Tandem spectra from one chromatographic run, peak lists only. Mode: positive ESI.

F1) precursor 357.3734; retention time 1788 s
(87.1187 5), (113.1459 18), (115.0434 50), (133.0558 18), (145.0956 5), (225.0521 7), (227.1125 33), (245.1717 98), (247.2048 6), (252.2484 5), (254.1223 5), (255.1263 18), (265.1171 8), (267.7463 11), (268.9813 18), (272.0676 5), (275.2040 6), (283.1775 13), (295.2942 7), (297.1093 7), (301.2800 13), (311.3514 8), (312.3342 24), (313.1165 13), (325.2552 18), (339.2555 100), (340.2175 7), (341.1124 6)

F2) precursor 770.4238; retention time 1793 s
(205.9543 4), (223.0197 10), (341.2638 3), (548.2849 21), (629.4250 17), (647.4666 10), (727.3682 100), (753.3695 7)

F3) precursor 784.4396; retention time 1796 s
(205.9319 3), (223.0097 9), (341.2380 3), (562.3630 41), (643.4017 13), (661.5283 14), (741.3887 100), (767.3944 10)

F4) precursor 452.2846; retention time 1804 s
(195.1331 5), (206.0833 7), (225.2087 4), (259.2418 4), (261.1680 6), (279.1036 8), (314.2064 5), (317.2703 6), (318.1569 5), (324.2759 4), (341.3178 13), (352.3465 7), (354.9856 8), (360.0991 4), (367.1803 5), (380.3470 6), (382.3330 7), (389.3658 10), (391.3515 8), (392.2837 19), (393.6680 22), (397.3914 5), (398.3703 20), (407.2105 100), (434.4001 35), (435.2814 50), (436.2835 8), (443.8456 12)

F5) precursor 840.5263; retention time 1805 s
(310.3220 4), (341.3491 7), (655.6112 10), (663.5748 8), (681.6228 9), (699.5504 13), (724.6165 4), (761.5105 5), (779.6084 6), (797.4255 4), (804.6073 18), (822.5425 100)

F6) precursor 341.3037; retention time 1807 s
(81.0399 15), (95.0897 19), (97.0984 21), (109.0924 20), (111.0821 14), (123.0906 14), (125.1386 5), (137.0983 17), (151.1348 7), (165.1840 4), (193.2465 3), (249.2354 13), (267.2354 52), (285.2803 100)

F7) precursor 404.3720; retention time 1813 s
(137.0182 27), (138.0220 3), (329.2418 15), (330.2457 100), (387.2711 4)

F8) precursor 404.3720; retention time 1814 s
(136.9302 16), (321.2642 3), (329.2464 24), (330.1975 100), (341.2053 5), (359.2204 4), (369.3190 4), (386.3397 8), (387.2919 18)

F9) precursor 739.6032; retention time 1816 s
(323.0742 16), (332.0567 20), (399.1872 19), (417.1888 13), (455.1987 21), (464.5693 11), (500.1761 17), (550.3757 15), (551.2581 12), (580.5004 15), (589.0009 10), (601.1776 10), (641.5258 100), (642.5253 11), (647.5541 12), (654.6808 22), (655.3890 11), (665.9623 11), (676.7738 18), (679.5931 20), (680.8147 38), (681.9417 10), (695.2593 27), (696.4531 21), (709.3789 14), (710.6790 21), (721.4786 86), (722.4536 22)

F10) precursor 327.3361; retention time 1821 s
(129.0205 18), (174.8502 11), (177.2141 6), (195.0870 13), (203.0174 17), (215.2717 18), (227.1103 8), (243.0481 19), (251.0487 100), (251.9765 8), (257.2444 17), (267.1386 22), (268.1880 23), (281.3029 36), (284.1213 12), (285.1642 6), (309.2103 57), (316.9543 16), (318.6860 20)

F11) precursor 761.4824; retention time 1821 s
(184.0729 100), (185.0765 13), (219.1737 18)

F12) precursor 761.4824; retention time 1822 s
(184.0699 10), (203.1141 7), (219.0741 100), (403.3302 4), (520.0837 5), (576.4213 7), (632.3738 8), (687.5815 17), (688.4166 13), (743.5271 9), (744.5029 25)

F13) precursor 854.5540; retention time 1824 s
(184.0374 25), (400.2780 5), (463.3240 3), (478.3579 4), (496.3174 20), (618.3521 4), (620.4418 5), (636.2512 16), (669.5170 3), (713.5682 10), (767.4755 11), (795.5682 5), (811.5894 6), (818.5649 19), (836.5737 100)

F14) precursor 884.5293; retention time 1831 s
(184.0729 100), (185.0759 3), (341.3038 21), (421.1952 3), (699.5116 3), (797.5059 33)

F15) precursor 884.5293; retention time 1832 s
(421.2190 5), (526.3417 5), (552.4948 5), (600.2860 7), (624.5471 14), (650.4647 7), (663.5682 7), (681.5424 11), (699.5535 41), (717.5321 3), (743.5797 3), (770.5682 3), (779.4714 5), (796.9077 6), (797.5604 100), (798.6107 10), (813.6108 3), (825.5803 10), (826.6501 5), (840.4977 5), (841.6758 5), (848.6285 20), (852.6155 13), (866.5319 98), (867.4669 10)

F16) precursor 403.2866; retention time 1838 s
(170.0087 11), (198.2247 4), (200.2236 4), (205.9893 22), (264.2136 3), (320.1590 51), (329.1747 6), (366.3711 3), (384.3265 5), (386.2466 100)

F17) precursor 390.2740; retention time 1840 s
(170.0709 5), (171.1362 6), (206.0614 15), (207.0956 14), (251.2350 4), (306.1103 8), (307.1814 37), (372.3582 6), (373.2565 100)

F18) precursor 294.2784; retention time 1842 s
(97.1334 4), (147.1660 4), (151.1968 6), (152.1955 5), (170.0725 18), (178.0834 3), (181.2175 3), (184.1577 3), (189.1426 6), (196.1848 4), (198.2288 3), (205.1802 4), (206.1503 5), (210.2480 8), (224.1077 7), (231.0999 9), (234.1195 4), (236.0379 8), (236.9986 6), (239.1352 5), (241.1486 8), (245.2421 6), (249.2533 8), (259.1794 33), (265.2904 14), (276.2789 90), (277.2114 100), (294.2778 91)

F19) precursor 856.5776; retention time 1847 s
(183.9491 17), (572.3191 4), (660.5134 3), (715.5742 8), (769.4695 23), (813.6656 5), (820.5436 21), (838.5875 100)

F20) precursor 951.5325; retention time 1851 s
(505.3855 9), (506.2297 9), (592.3834 20), (593.3734 17), (703.5382 8), (711.4943 10), (766.5345 29), (783.4125 10), (792.3993 15), (817.4449 11), (828.2386 8), (853.4562 8), (855.9384 7), (863.4521 43), (864.5599 100), (865.5305 25), (866.4481 26), (873.2345 9), (882.3248 10), (887.7389 13), (893.5701 14), (894.5940 9), (907.5507 23), (908.5078 15), (915.5115 19), (919.6243 8), (933.6984 48), (934.5809 25)

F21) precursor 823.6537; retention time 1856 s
(183.9773 22), (423.3531 100), (482.2323 3), (483.2903 4), (624.7123 4), (665.7076 3), (682.5332 17), (699.5425 3), (725.6256 4), (737.6544 5), (764.6711 12), (780.4839 6), (787.5846 4), (791.7427 4), (805.5488 34), (806.5743 5)

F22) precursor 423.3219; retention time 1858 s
(126.8692 17), (139.1091 4), (227.1328 5), (239.1777 5), (241.1933 8), (249.0593 3), (253.2205 4), (255.2047 5), (267.1356 3), (269.2001 5), (296.7138 5), (309.2845 3), (315.2730 5), (323.2053 4), (333.2959 56), (334.1005 3), (335.1768 4), (349.2378 8), (351.2869 100), (365.2018 3), (367.2275 4), (369.3797 8), (377.7383 7), (378.3546 7), (381.3951 5), (387.2843 6), (405.2980 50), (406.4001 10)

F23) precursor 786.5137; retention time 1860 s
(95.0052 6), (140.8533 6), (152.0543 6), (184.0730 100), (217.9322 6), (564.3491 6), (654.3760 6), (663.4276 7), (743.3905 11)

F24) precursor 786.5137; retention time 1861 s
(184.0097 8), (225.1597 18), (321.1752 6), (435.4322 10), (436.3587 8), (446.8653 7), (448.4483 7), (502.2848 6), (562.3961 37), (564.4498 15), (601.5078 20), (645.5928 56), (663.5543 22), (673.3240 6), (688.5581 26), (692.4142 8), (699.4078 17), (701.1541 13), (727.5577 23), (730.4949 24), (742.5490 7), (743.4298 100), (744.6199 8), (745.4677 6), (754.6526 9), (756.2623 9), (768.4680 58), (769.4742 23)

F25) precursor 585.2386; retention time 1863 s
(194.9804 8), (311.9293 9), (339.3206 5), (341.3549 13), (387.6713 8), (419.1522 6), (433.1853 12), (441.3809 9), (454.6960 8), (490.4659 7), (497.3606 13), (500.9949 6), (503.3453 7), (517.7020 5), (521.4683 100), (522.5391 39), (525.4391 8), (526.7438 9), (527.6049 15), (539.3649 24), (540.5420 29), (549.4651 9), (562.3127 8), (567.2885 40), (568.3486 30), (571.8655 6), (572.6990 7), (576.7766 86)

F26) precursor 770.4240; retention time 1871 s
(206.0134 5), (223.0647 12), (341.3137 3), (548.3560 19), (629.4518 16), (647.4314 12), (727.4089 100), (753.5038 7)

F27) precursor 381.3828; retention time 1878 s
(179.1671 6), (189.0909 6), (193.1282 9), (207.2574 7), (238.2814 4), (241.0991 6), (247.1228 8), (253.3194 14), (262.3270 5), (269.2216 12), (273.2194 6), (281.3232 4), (291.2183 12), (309.2975 78), (321.2377 7), (323.1494 7), (325.1952 34), (326.2042 4), (327.3454 6), (335.2903 14), (337.2475 36), (339.3181 7), (345.2268 5), (353.3015 60), (363.2989 100)

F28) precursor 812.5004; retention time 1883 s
(93.0698 3), (95.0855 4), (109.1012 4), (120.9658 17), (123.1164 3), (131.0852 3), (142.0260 16), (150.0905 4), (173.1325 3), (184.0730 80), (207.9977 100), (313.2731 29), (340.1145 5), (341.3039 9), (367.2833 4), (395.3135 5), (437.3252 5), (449.3674 4), (578.3420 5), (605.5494 25), (627.5348 10), (629.4712 7), (671.4877 9), (714.4586 5), (753.4698 3), (769.4242 5)

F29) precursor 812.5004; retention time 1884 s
(184.0580 8), (208.0145 19), (282.3024 3), (313.3632 4), (341.2971 4), (436.3217 5), (449.4291 5), (560.2958 7), (578.4059 20), (590.5093 7), (605.5822 20), (627.5747 25), (635.5607 13), (653.5415 11), (671.5352 46), (689.7814 3), (714.6588 24), (725.4940 29), (751.4578 18), (753.5510 22), (769.5035 19), (776.6407 13), (780.6566 4), (794.5409 100)

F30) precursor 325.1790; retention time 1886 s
(109.0953 5), (111.1197 4), (139.1272 4), (142.1639 4), (149.1566 5), (151.1124 4), (153.1111 4), (167.1198 4), (170.1402 4), (184.1799 9), (185.2327 4), (199.1936 5), (207.2322 4), (211.0987 7), (212.2591 9), (213.1433 8), (226.2131 12), (240.2693 9), (254.2892 7), (263.1953 3), (269.2638 24), (281.1902 11), (283.3347 6), (289.2507 49), (290.3284 35), (297.2566 3), (307.2715 100), (308.3045 73)

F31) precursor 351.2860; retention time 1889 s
(101.0194 1), (115.1293 1), (137.0020 1), (169.0818 2), (175.0725 1), (183.0497 2), (189.0557 1), (208.1691 2), (209.1974 1), (223.2736 1), (224.0848 1), (227.1239 1), (255.1347 1), (261.1835 1), (291.2050 2), (292.1072 1), (294.2995 1), (295.1833 2), (301.2867 1), (305.1599 3), (309.1649 3), (315.3707 2), (316.3535 2), (323.7292 1), (333.3101 17), (334.2244 7), (334.9214 1), (351.2896 100)

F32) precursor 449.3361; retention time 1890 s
(142.0872 7), (205.0778 4), (207.0525 5), (242.8942 16), (281.1810 5), (287.1499 4), (291.2910 4), (343.1492 5), (371.2146 4), (375.2213 7), (377.2397 5), (386.2124 4), (390.0628 5), (391.1754 7), (392.1968 5), (401.0570 3), (403.3022 18), (404.3040 16), (405.4410 4), (417.3583 5), (431.2880 100), (432.3240 36)

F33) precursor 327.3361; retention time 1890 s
(95.0844 6), (98.9841 100), (109.1015 4), (114.1128 4), (133.0857 5), (152.1001 5), (153.0700 7), (164.9202 13), (174.9914 24), (233.0354 11), (251.0447 7), (316.7098 5)

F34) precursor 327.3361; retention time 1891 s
(174.9437 9), (249.2455 5), (250.9481 100), (253.2111 5), (267.2409 9), (281.2661 23), (309.2649 22), (310.1536 3)

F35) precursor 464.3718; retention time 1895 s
(111.1191 5), (171.1073 7), (180.0038 7), (223.2770 8), (295.9260 4), (310.0261 11), (311.2230 5), (320.9342 5), (375.9959 12), (379.8647 7), (383.2705 8), (387.2623 7), (391.4377 8), (392.3796 6), (401.3371 11), (404.3996 11), (405.3632 6), (407.3849 10), (408.2639 25), (410.3001 6), (419.3882 71), (420.2693 6), (421.4220 6), (429.3348 5), (436.4512 5), (446.3445 100), (447.2610 64), (448.5023 5)

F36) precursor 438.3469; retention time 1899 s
(324.9219 4), (392.2362 26), (393.2751 100), (420.3559 12), (421.3995 6)

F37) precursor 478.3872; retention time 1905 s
(122.8958 6), (124.9996 100), (126.1395 7), (128.0693 8), (134.8640 6), (142.9731 5), (149.0140 9), (150.0212 12), (163.0156 9), (176.0371 15), (182.8184 6), (184.0729 89), (194.0271 14), (209.9280 6), (214.9925 6), (256.1457 7), (272.0520 6), (322.3496 7), (324.3496 10), (349.2007 13), (373.6631 7), (467.0878 8)

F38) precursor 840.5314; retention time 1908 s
(91.0543 3), (93.0699 3), (95.0855 4), (109.0648 3), (109.1011 3), (117.0697 3), (119.0855 3), (129.0697 4), (131.0853 4), (155.0101 5), (184.0730 100), (207.9977 13), (294.3150 8), (310.3102 4), (323.1997 3), (341.3043 30), (392.2922 4), (557.4189 4), (655.5643 4), (657.5063 15), (681.5069 10), (699.5184 10)

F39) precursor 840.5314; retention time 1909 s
(184.1123 5), (341.3602 4), (655.6226 3), (663.5856 5), (681.6168 7), (699.4921 30), (700.5581 4), (717.6459 4), (740.5594 14), (742.4924 5), (753.6216 5), (781.5798 31), (786.6494 3), (797.4630 12), (804.5708 11), (822.5597 100)

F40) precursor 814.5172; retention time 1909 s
(133.0648 6), (155.0101 5), (184.0731 100), (199.1112 4), (201.0909 4), (206.0729 9), (207.9977 7), (217.1220 14), (231.1374 4), (289.1097 7), (289.1794 4), (297.1849 12), (310.3094 6), (315.1950 29), (333.2053 9), (341.3045 77), (376.2485 7), (389.2320 9), (395.3153 14), (407.2425 5), (629.4071 12), (631.4902 39), (655.4929 16), (673.5045 42), (716.5455 5), (727.3831 17), (755.4816 12), (796.5107 8)

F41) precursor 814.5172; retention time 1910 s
(184.0873 5), (206.0543 4), (341.3914 5), (465.2707 8), (478.1399 3), (489.0863 3), (548.5483 8), (592.3190 5), (629.5334 14), (647.4332 6), (673.5122 28), (674.4745 4), (676.3978 3), (691.4052 5), (716.6783 15), (727.4398 100), (734.7440 5), (755.4692 32), (771.4773 7), (796.5568 40), (797.4702 9)

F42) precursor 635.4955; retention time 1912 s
(329.2031 100), (330.2261 10), (618.5416 3)

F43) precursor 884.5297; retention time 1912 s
(95.0855 3), (105.0697 3), (124.9374 4), (124.9995 7), (131.0854 3), (167.9793 15), (184.0730 100), (185.0766 5), (185.9897 4), (341.3040 17), (403.1841 3), (421.1952 13), (465.2338 9), (508.2757 10), (513.2333 7), (535.2055 6), (600.2302 9), (701.5443 3), (797.5050 14)

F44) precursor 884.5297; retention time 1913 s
(421.3148 7), (508.4622 5), (600.3470 16), (650.4908 4), (681.6368 5), (699.6144 19), (701.6488 4), (717.3567 4), (739.4712 3), (743.5376 6), (756.5159 4), (779.6477 3), (796.5226 11), (797.5529 61), (824.5487 11), (825.5883 44), (826.7500 3), (840.6183 3), (841.4666 7), (848.6090 10), (852.6053 8), (865.8721 11), (866.6042 100), (867.5575 4)

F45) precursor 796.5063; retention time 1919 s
(184.0655 19), (224.9611 8), (251.1138 4), (376.2072 9), (382.3884 6), (448.4624 5), (461.5039 7), (512.2217 8), (513.7115 5), (530.2471 13), (531.4553 6), (616.6648 8), (618.6053 5), (629.6656 9), (634.4462 5), (655.4960 99), (678.7617 7), (698.7083 19), (711.7649 6), (714.6838 7), (735.6937 5), (736.3729 14), (737.6798 14), (740.5582 4), (753.4324 42), (760.5796 16), (778.5209 100), (779.3431 9)

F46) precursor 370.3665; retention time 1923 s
(107.0118 2), (110.0316 4), (162.0722 3), (179.1550 4), (181.1531 1), (228.0261 1), (268.1898 3), (273.1558 2), (274.2243 1), (295.2819 1), (304.3575 1), (311.3394 6), (314.3130 1), (327.8935 1), (339.3819 2), (342.1422 1), (352.2737 16), (370.3644 100)

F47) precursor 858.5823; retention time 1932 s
(184.0731 100), (207.9978 15), (673.5156 5)

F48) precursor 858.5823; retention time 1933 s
(183.9888 17), (207.9079 8), (506.3634 10), (524.4320 4), (574.2627 7), (651.6281 9), (660.4794 6), (673.5283 49), (700.5447 8), (702.5540 11), (717.5405 4), (718.5159 25), (720.4359 6), (760.6758 8), (771.4856 26), (799.5359 14), (815.5979 4), (822.5664 26), (840.5978 100), (841.6993 3)

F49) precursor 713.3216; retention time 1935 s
(163.0412 13), (290.2561 12), (297.2910 14), (307.1470 14), (373.1062 12), (393.4172 22), (399.2140 15), (406.0345 23), (446.3419 17), (494.2575 17), (513.4115 15), (517.5361 14), (541.3489 17), (571.5411 25), (589.6129 32), (600.4072 36), (614.6102 19), (615.6095 20), (633.8854 31), (648.9924 16), (654.5461 24), (655.5321 20), (658.6794 12), (668.5631 52), (669.4362 25), (684.5922 15), (694.4419 35), (695.5372 100)

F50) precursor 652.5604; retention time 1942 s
(226.9292 32), (240.8899 19), (249.2129 16), (269.0583 34), (342.2203 31), (345.2469 33), (346.3499 31), (367.0734 30), (368.8326 100), (384.3292 33), (388.4754 24), (392.3652 25), (398.2950 20), (424.3253 17), (439.3842 25), (467.4669 24), (511.4105 55), (522.2202 18), (524.3119 17), (567.3663 61), (590.1469 36), (592.0903 42), (593.3243 19), (594.7004 21), (609.6655 20), (616.3542 26), (624.9669 17), (637.3551 20)

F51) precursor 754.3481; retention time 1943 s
(205.9702 4), (223.0319 15), (264.1412 3), (363.1182 11), (443.1280 6), (447.7381 5), (448.3910 8), (456.3751 5), (461.0656 10), (466.5093 7), (473.3909 5), (532.2756 13), (612.5126 3), (613.4856 13), (631.4725 67), (655.6674 18), (656.6045 6), (693.5278 3), (694.5311 4), (695.4012 3), (710.7637 8), (711.4335 100), (712.4519 3), (735.7871 5), (736.5736 17), (737.4218 10)

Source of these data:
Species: Mus musculus
Mass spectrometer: LTQ Orbitrap Velos
Preparation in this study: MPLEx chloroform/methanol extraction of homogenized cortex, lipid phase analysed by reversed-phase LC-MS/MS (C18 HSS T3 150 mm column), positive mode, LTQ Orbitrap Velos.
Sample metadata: strain: C57BL/6J; extract: MPLEx chloroform/methanol, lipid phase; time: 1 days; method: LC-MS/MS lipidomics, positive mode, C18 150 mm; material: brain cortex; treatment: mock (PBS)
Data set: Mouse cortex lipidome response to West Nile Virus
